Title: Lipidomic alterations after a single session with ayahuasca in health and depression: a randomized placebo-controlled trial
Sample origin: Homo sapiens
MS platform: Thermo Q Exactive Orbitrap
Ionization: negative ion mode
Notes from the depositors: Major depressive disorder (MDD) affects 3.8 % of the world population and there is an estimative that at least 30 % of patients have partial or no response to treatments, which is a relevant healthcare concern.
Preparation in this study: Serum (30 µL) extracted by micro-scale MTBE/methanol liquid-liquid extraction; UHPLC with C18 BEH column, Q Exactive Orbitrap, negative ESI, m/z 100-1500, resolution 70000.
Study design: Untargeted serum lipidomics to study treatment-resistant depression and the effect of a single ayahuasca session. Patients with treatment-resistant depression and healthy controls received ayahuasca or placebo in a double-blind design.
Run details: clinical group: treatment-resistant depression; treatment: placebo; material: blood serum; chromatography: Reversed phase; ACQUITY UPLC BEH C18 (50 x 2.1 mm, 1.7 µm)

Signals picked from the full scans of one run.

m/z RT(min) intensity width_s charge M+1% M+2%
463.3284 9.34 1.6e5 37 - - -
403.1971 9.34 1.4e5 4 - - -
521.2830 9.34 1.3e5 7 - - -
241.1807 9.34 1.3e5 7 - - -
204.0263 9.34 1.1e5 4 - - -
192.1395 9.34 1.1e5 9 - - -
163.0400 9.34 1.0e5 9 - - -
892.6078 9.35 2.7e5 15 - - -
327.1805 9.35 2.5e5 4 - - -
134.8650 9.35 1.5e5 9 - - -
301.1655 9.35 1.5e5 9 - - -
127.0400 9.35 1.4e5 12 - - -
200.1738 9.35 1.4e5 9 - - -
178.0955 9.35 1.3e5 33 - - -
248.0801 9.35 1.2e5 4 - - -
280.9743 9.35 1.1e5 7 - - -
298.2468 9.35 1.1e5 8 - - -
333.1554 9.35 9.8e4 6 - - -
660.3454 9.35 9.6e4 5 - - -
640.5711 9.36 1.7e5 10 - - -
377.0037 9.36 1.6e5 17 - - -
681.3018 9.36 1.6e5 21 - - -
449.0985 9.36 1.5e5 41 - - -
371.1709 9.36 1.5e5 14 - - -
686.5686 9.36 1.3e5 23 - - -
767.2861 9.36 1.2e5 7 - - -
375.1664 9.37 1.1e5 9 - - -
299.1862 9.39 1.5e5 6 - - -
178.1238 9.39 1.3e5 4 - - -
285.1344 9.39 1.2e5 5 - - -
519.3493 9.39 1.1e5 9 - - -
270.2525 9.39 1.1e5 4 - - -
465.2538 9.40 1.5e5 7 - - -
803.2618 9.40 1.4e5 31 - - -
699.3258 9.40 8.8e4 4 - - -
389.1817 9.41 1.5e5 17 - - -
173.0819 9.41 1.4e5 34 - - -
387.2028 9.41 1.4e5 31 - - -
437.2764 9.41 1.4e5 29 - - -
227.1290 9.41 1.3e5 47 - - -
341.1965 9.41 1.2e5 5 - - -
201.0305 9.41 1.2e5 4 - - -
264.9462 9.42 1.6e5 65 - - -
545.0146 9.42 1.2e5 12 - - -
155.1077 9.42 1.2e5 17 - - -
202.9969 9.43 1.7e5 44 - - -
156.9441 9.43 1.6e5 31 - - -
168.0302 9.43 1.3e5 10 - - -
692.3384 9.43 1.2e5 11 - - -
330.9470 9.43 1.0e5 7 - - -
171.0663 9.43 9.4e4 23 - - -
202.0294 9.45 3.4e5 11 - - -
285.2711 9.45 1.3e5 14 - - -
245.1030 9.45 9.8e4 9 - - -
217.0134 9.46 3.4e5 16 - - -
217.0868 9.46 1.8e5 30 - - -
516.9353 9.46 1.5e5 15 - - -
169.0170 9.46 1.4e5 28 - - -
301.1296 9.46 1.3e5 11 - - -
473.2790 9.46 1.2e5 9 - - -
433.3165 9.46 9.7e4 8 - - -
159.1025 9.47 1.4e5 13 - - -
267.2332 9.47 1.2e5 9 - - -
127.9965 9.47 9.3e4 5 - - -
593.3160 9.47 9.2e4 9 - - -
508.4811 9.47 8.9e4 9 - - -
361.0121 9.48 1.3e5 7 - - -
126.9050 9.48 1.3e5 17 - - -
748.3330 9.48 1.3e5 17 - - -
418.9131 9.48 1.1e5 6 - - -
139.0231 9.48 1.0e5 11 - - -
475.2547 9.48 9.3e4 9 - - -
453.2977 9.49 2.3e5 4 - - -
293.8914 9.49 1.5e5 8 - - -
403.2335 9.49 1.2e5 8 - - -
359.2079 9.49 1.2e5 16 - - -
660.3456 9.49 1.2e5 6 - - -
413.2198 9.49 1.1e5 8 - - -
315.9275 9.49 1.0e5 10 - - -
486.3099 9.49 9.3e4 7 - - -
269.0133 9.51 1.3e5 43 - - -
194.9280 9.51 1.1e5 9 - - -
194.9887 9.51 1.0e5 6 - - -
163.0401 9.51 1.0e5 4 - - -
162.0196 9.52 1.4e5 66 - - -
314.9155 9.52 1.4e5 31 - - -
392.9051 9.52 1.2e5 16 - - -
345.1918 9.52 1.0e5 5 - - -
156.0051 9.52 1.0e5 13 - - -
313.2388 9.52 9.5e4 6 - - -
117.0557 9.52 8.8e4 6 - - -
431.0296 9.52 7.7e4 6 - - -
174.9925 9.53 1.6e5 52 - - -
558.3028 9.53 1.3e5 12 - - -
448.9967 9.53 1.2e5 9 - - -
283.1916 9.53 1.1e5 22 - - -
158.9889 9.53 1.1e5 4 - - -
343.1763 9.54 1.4e5 16 - - -
192.1394 9.54 1.2e5 7 - - -
336.9518 9.54 1.0e5 4 - - -
